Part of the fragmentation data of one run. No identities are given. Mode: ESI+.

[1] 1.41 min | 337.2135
59.063:999 329.204:107 337.213:104 187.110:102 309.208:39 329.258:34 329.169:34

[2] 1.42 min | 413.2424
185.080:999 358.368:587 329.161:527 259.153:521 403.235:491 157.013:472 129.018:422 139.001:385 217.033:292 59.062:284

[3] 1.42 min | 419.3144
185.080:999 413.263:715 329.156:705 259.152:623 403.235:606 358.370:522 217.035:344 273.093:299 157.014:277 133.086:259

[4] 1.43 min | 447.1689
419.180:999 447.166:979 419.276:367 358.369:357 403.236:348 185.080:320 259.155:289 361.223:287 329.159:260 413.260:217

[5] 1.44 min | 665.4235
600.468:999 665.423:443 415.254:304 547.272:43 177.112:42 583.439:37 133.086:34

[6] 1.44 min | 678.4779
600.469:999 665.426:954 415.255:245 678.474:131 547.266:32 583.433:31

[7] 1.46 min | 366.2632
301.142:999 88.113:376 149.024:219 349.293:78 195.122:47 366.265:40

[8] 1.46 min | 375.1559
301.142:999 349.297:155 149.023:136 173.058:125 157.100:94 366.263:93 375.154:83 195.121:83 142.076:62 225.089:36

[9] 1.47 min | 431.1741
425.214:999 431.174:210 377.169:154 301.139:151 365.194:104 375.152:35

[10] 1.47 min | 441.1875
425.215:999 441.193:429 431.177:368 301.142:151 377.174:148 119.088:83 431.274:65 365.190:64 223.054:56 375.110:37

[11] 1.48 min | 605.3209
605.321:999 502.372:928 485.346:452 425.215:304 458.350:201 441.190:175 59.063:173 359.204:168 441.318:161 431.171:94

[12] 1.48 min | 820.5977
605.424:999 820.600:794 605.320:458 502.373:236 485.350:110 425.214:75 441.316:63 441.186:56 359.206:47 545.317:46

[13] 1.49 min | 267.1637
229.150:999 246.257:548 133.101:492 193.116:405 56.968:343 211.127:338 175.113:154 173.131:153 147.115:141 135.124:135

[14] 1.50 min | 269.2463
267.224:999 169.115:715 147.119:715 267.211:699 267.175:649 267.255:600 246.241:575 119.084:400 267.122:399 251.181:387

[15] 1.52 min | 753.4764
621.398:999 556.440:423 577.371:405 753.477:335 371.228:83

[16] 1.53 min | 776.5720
621.395:999 776.574:845 753.473:646 577.373:381 556.443:361 591.363:96 371.224:76 133.086:53

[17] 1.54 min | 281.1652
150.027:999 151.028:924 149.022:577 207.090:143 281.162:84 122.031:66 206.088:60 121.030:51 123.032:42 57.071:37

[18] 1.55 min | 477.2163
400.343:999 189.127:149 435.169:132 314.342:129 229.002:78 477.216:58 183.040:51 341.270:48

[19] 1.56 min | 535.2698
533.344:999 518.319:484 512.412:405 535.269:169 459.249:150 327.202:129 496.338:87 518.375:67 59.063:53 495.380:43

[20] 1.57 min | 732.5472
688.521:999 644.495:526 732.548:368 503.303:201 459.280:96 133.086:42 177.112:42

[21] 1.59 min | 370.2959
346.273:999 157.101:889 142.078:249 203.143:160 227.126:147 199.168:133 337.215:125 370.297:104 133.064:86 353.275:84

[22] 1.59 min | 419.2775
346.272:999 157.100:795 227.126:326 142.078:316 419.274:258 370.293:176 203.145:160 287.220:98 337.215:96 149.024:87

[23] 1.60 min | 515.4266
468.389:999 283.176:736 451.364:274 426.360:223 177.112:75 133.087:63 515.427:52

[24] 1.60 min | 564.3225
468.388:999 283.173:796 426.359:245 451.361:227 515.172:215 564.318:152 515.422:81 88.112:75 119.084:74 547.270:56

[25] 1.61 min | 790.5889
790.587:999 600.467:570 415.252:142 591.360:119 133.085:45 607.345:38 177.111:35 607.420:26 583.434:21

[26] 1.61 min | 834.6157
790.585:999 834.611:785 600.465:314 591.357:153 635.383:67 415.253:59 133.086:39 177.111:39

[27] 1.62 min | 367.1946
367.193:999 88.113:366 89.117:118 219.066:36 133.069:33 97.970:27 59.058:19 223.080:18 56.969:18 197.047:17

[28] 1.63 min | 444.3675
239.149:999 424.365:798 407.337:404 444.368:188 367.194:126 133.085:72 177.112:50 195.123:42

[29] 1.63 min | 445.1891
424.363:999 239.149:827 445.191:505 407.339:492 367.198:135 389.132:115 223.049:59 279.112:49 367.301:40 407.259:36

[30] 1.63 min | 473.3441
473.345:999 59.063:199 445.293:172 454.293:154 313.276:129 424.363:119 445.189:111 444.368:74 239.149:67 407.335:56

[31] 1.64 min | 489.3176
473.346:999 489.319:611 473.265:264 454.294:80 445.295:73 424.365:61 313.274:55 445.192:49 407.335:38 436.285:32

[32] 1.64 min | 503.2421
489.321:999 473.348:876 473.264:305 503.248:163 59.062:103 454.296:97 445.295:65 445.187:57 424.367:49 313.275:40

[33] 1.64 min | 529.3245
489.318:999 473.346:861 473.263:285 529.329:251 503.241:199 59.063:172 503.332:85 454.299:65 445.290:61 424.356:61

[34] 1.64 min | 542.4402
542.438:999 489.320:939 473.341:685 529.328:333 473.268:333 503.241:212 283.261:207 529.196:127 445.293:94 215.127:94

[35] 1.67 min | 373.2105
373.211:999 149.024:790 366.259:243 160.121:87 284.264:72 59.063:69 133.065:64 310.184:63 366.293:63 134.069:58

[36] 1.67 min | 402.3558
402.358:999 283.263:818 373.212:482 149.024:95 284.266:67 373.347:65 366.271:37 159.116:25

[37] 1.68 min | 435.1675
429.319:999 402.357:144 283.262:124 435.173:70 373.212:37 229.003:30

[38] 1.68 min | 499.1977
429.319:999 499.197:701 457.151:198 402.359:182 435.173:111 283.264:105 229.004:45 183.042:31

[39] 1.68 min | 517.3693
510.357:999 184.074:759 517.372:400 499.198:69 429.318:51 492.348:44

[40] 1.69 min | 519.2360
517.371:999 510.358:984 184.073:312 519.240:81 499.195:70 59.063:43 492.358:36

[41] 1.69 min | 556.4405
556.443:999 522.356:576 371.228:296 184.074:211 510.354:186 517.371:165 133.086:108 539.411:96 177.111:60 504.344:39

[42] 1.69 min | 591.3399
556.444:999 522.358:339 591.343:320 371.228:316 539.416:107 510.358:89 517.374:80 59.063:56 177.112:50 556.284:42

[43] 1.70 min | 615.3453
556.441:999 615.346:523 591.346:440 522.357:250 371.232:215 539.420:90 510.359:89 59.063:86 517.366:45 517.385:35

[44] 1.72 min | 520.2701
512.415:999 327.201:400 492.344:233 495.384:131 496.338:112 184.072:73 503.239:59 133.085:44 177.110:40 185.076:35

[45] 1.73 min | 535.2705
512.413:999 535.269:897 59.063:448 327.201:375 492.345:312 495.386:190 512.364:152 503.241:80 496.339:69 520.340:69

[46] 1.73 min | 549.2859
535.268:999 512.411:959 549.280:915 59.063:235 327.202:229 492.343:208 495.390:180 496.335:112 503.241:91 435.174:66

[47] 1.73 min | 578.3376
549.287:999 535.271:866 512.415:673 327.202:186 492.341:126 496.350:88 503.241:86 495.388:85 512.364:64 437.189:60

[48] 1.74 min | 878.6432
658.509:999 878.639:693 459.279:243 679.409:52 133.086:45 177.111:40

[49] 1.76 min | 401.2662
401.265:999 195.123:167 299.191:154 59.062:148 363.293:147 355.279:98 311.287:96 363.265:91 355.215:86 343.193:77

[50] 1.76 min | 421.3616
401.268:999 363.292:385 59.062:203 421.358:192 317.200:149 401.154:136 195.119:112 363.183:109 363.243:88 299.188:87

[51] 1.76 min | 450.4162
401.268:999 88.112:211 450.420:186 421.234:128 363.285:125 421.307:109 317.204:93 401.159:92 401.325:85 355.284:80

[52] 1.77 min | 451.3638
401.263:999 363.301:359 421.348:183 299.196:171 421.233:146 421.308:146 59.062:113 317.205:93 311.302:92 433.156:89

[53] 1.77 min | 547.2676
532.337:999 473.264:349 327.289:154 146.981:87 401.266:64 119.085:40 547.267:36

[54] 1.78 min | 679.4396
614.484:999 679.440:352 415.255:282 133.085:43 532.334:40 177.112:38

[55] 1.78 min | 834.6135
790.590:999 834.615:854 591.356:147 614.484:106 679.442:104 635.387:74 133.086:36

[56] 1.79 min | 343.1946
343.195:999 139.002:511 157.013:434 322.274:408 302.144:163 269.137:117 213.077:109 322.232:99 305.259:83 163.075:70

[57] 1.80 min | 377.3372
343.197:999 322.273:351 139.003:340 157.012:235 59.063:174 361.204:87 302.143:81 269.142:68 377.339:67 213.072:50

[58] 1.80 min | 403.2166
343.194:999 284.268:193 322.277:129 377.310:100 361.203:90 157.013:78 377.175:73 377.263:71 283.263:65 139.003:52

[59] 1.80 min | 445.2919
343.196:999 403.361:414 445.293:379 284.266:288 377.307:121 322.271:104 403.273:94 361.209:91 377.167:67 283.266:58

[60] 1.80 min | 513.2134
457.151:999 513.214:517 343.195:346 445.292:219 403.362:126 284.267:93 250.983:63 445.229:63 184.073:40 377.306:35

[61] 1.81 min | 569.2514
457.152:999 513.210:490 511.357:248 343.193:152 569.255:138 513.366:133 445.297:112 184.072:82 250.983:73 403.362:58

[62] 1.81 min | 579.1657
570.459:999 371.228:363 301.141:189 177.113:57 553.432:52 133.086:46 457.154:34

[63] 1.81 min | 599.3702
570.459:999 301.141:351 371.229:285 579.291:126 599.371:37 553.423:35

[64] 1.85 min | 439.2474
435.171:999 229.002:674 385.293:589 439.246:556 341.266:416 183.043:281 165.031:226 135.080:129 379.101:92 263.131:68

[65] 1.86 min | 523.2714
184.073:999 510.356:586 492.344:258 523.271:134 327.291:99 125.000:88 59.063:74

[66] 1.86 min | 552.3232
548.312:999 489.236:216 531.277:106 510.358:85 552.319:43 523.274:34

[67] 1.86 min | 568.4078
510.356:999 548.312:173 568.410:125 184.074:117 492.345:54 489.235:36

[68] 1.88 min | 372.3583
283.263:999 205.122:110 133.065:57 305.247:46 355.285:45 159.116:34 59.064:31

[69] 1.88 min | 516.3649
512.362:999 184.072:155 516.363:147 494.353:89 185.076:69 186.078:51 457.293:41

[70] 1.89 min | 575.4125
575.413:999 531.388:805 526.431:539 327.203:112 509.406:43 297.241:38 531.276:37 512.358:24

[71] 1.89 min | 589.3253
575.412:999 531.385:411 589.330:379 526.429:300 59.063:85 575.312:47 327.202:47 509.404:30

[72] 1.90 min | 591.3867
591.386:999 575.413:637 589.323:408 531.385:244 526.431:138 575.308:25 531.282:21

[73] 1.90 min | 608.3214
591.386:999 608.323:667 575.412:362 589.329:210 531.387:122 526.431:70 548.299:52

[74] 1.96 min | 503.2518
487.361:999 503.257:339 447.194:193 313.121:125

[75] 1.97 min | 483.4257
283.176:999 284.179:918 466.381:536 133.086:277 177.112:152 89.061:117 134.090:89 178.116:62 239.150:36 195.122:35

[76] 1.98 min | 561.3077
483.408:999 561.310:510 283.176:247 284.179:223 466.382:172 59.063:92

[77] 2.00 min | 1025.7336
570.458:999 371.225:405 570.231:74 516.363:65 553.432:64 177.111:41 133.086:34

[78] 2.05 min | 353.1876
191.180:999 353.189:836 289.253:297 83.051:187 135.118:114 149.133:83 147.116:65 159.017:60 159.114:42 271.242:37

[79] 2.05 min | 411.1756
353.189:999 191.180:562 133.066:233 289.254:171 147.116:98 159.020:82 411.176:52 353.337:43 353.308:36 335.302:30

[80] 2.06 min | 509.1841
377.091:999 433.155:767 489.216:624 321.028:510 509.182:270 443.336:188 506.243:139 335.178:96 223.052:90 147.021:87

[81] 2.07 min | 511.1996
377.092:999 509.179:807 184.073:788 433.153:786 511.200:730 489.216:658 455.135:605 321.029:366 493.348:305 185.076:235

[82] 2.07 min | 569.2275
569.229:999 526.432:475 327.201:183 509.184:163 453.123:67 511.361:64 509.405:60 223.050:24 177.112:18 526.224:17

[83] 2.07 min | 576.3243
569.231:999 576.324:972 88.114:274 526.430:233 531.275:154 119.086:92 509.187:77 327.204:54 509.405:31 453.127:30

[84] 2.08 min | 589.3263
589.327:999 59.064:139 576.327:120 569.232:74 531.275:35 526.433:16 587.452:16 509.185:6 119.087:5

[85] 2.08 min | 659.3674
589.328:999 601.327:135 129.103:111

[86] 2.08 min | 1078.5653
531.273:999 1078.565:638 548.300:620 397.202:130 589.329:86 411.182:69 119.087:57 307.119:47 263.129:33

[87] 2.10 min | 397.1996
329.246:999 119.086:854 397.201:466 311.265:106 133.065:78 135.082:75 263.126:67 311.249:53 329.190:49 380.289:46

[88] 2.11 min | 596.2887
487.359:999 482.404:477 503.337:441 487.240:179 283.174:171 596.285:102 465.380:85 503.260:75 88.113:59 425.276:40

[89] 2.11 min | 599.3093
487.357:999 503.336:576 482.406:454 599.310:306 487.238:201 531.277:168 596.294:152 283.176:146 219.174:117 465.376:114

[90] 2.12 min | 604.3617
604.361:999 487.361:406 74.098:274 503.338:201 599.315:185 531.278:179 482.405:157 596.286:105 219.175:91 487.238:57

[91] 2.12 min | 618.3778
618.378:999 88.113:210 604.364:122 531.270:35 487.362:31 503.330:19 482.407:16 599.310:15 616.411:10

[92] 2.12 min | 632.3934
618.378:999 632.394:454 102.128:199 604.362:36

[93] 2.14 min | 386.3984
386.397:999 377.093:306 195.124:221 321.027:150 377.321:102 147.020:97 165.033:76 292.987:62 369.289:58 119.086:55

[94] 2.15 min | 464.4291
459.308:999 438.378:991 239.149:739 421.352:620 171.138:221 88.114:167 464.430:123 433.154:93 177.111:58 292.302:45

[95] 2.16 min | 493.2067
377.091:999 433.154:730 489.215:596 321.028:515 459.308:147 438.373:118 335.178:110 147.021:91 421.353:75 165.031:62

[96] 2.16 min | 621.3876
531.275:999 119.087:305 133.064:114 263.129:90 621.387:84 397.201:74 411.182:74 307.117:32

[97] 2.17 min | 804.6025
804.600:999 531.272:445 591.359:102 621.387:91 627.347:68 133.087:46 177.113:27 397.200:25 411.176:21 274.270:20

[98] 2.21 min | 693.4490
672.527:999 693.457:318 459.281:238 628.497:160 573.419:44 415.256:39 177.112:32

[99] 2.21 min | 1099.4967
569.230:999 672.525:650 693.457:490 1099.494:293 459.280:122 628.497:88 573.415:65 651.439:44

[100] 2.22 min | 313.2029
301.141:999 301.211:774 149.023:140 91.055:80 274.273:51 313.205:48 205.086:34

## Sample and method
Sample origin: Mus musculus
Genotype: wild type
Material: retinal tissue
Time: 1 year old
Data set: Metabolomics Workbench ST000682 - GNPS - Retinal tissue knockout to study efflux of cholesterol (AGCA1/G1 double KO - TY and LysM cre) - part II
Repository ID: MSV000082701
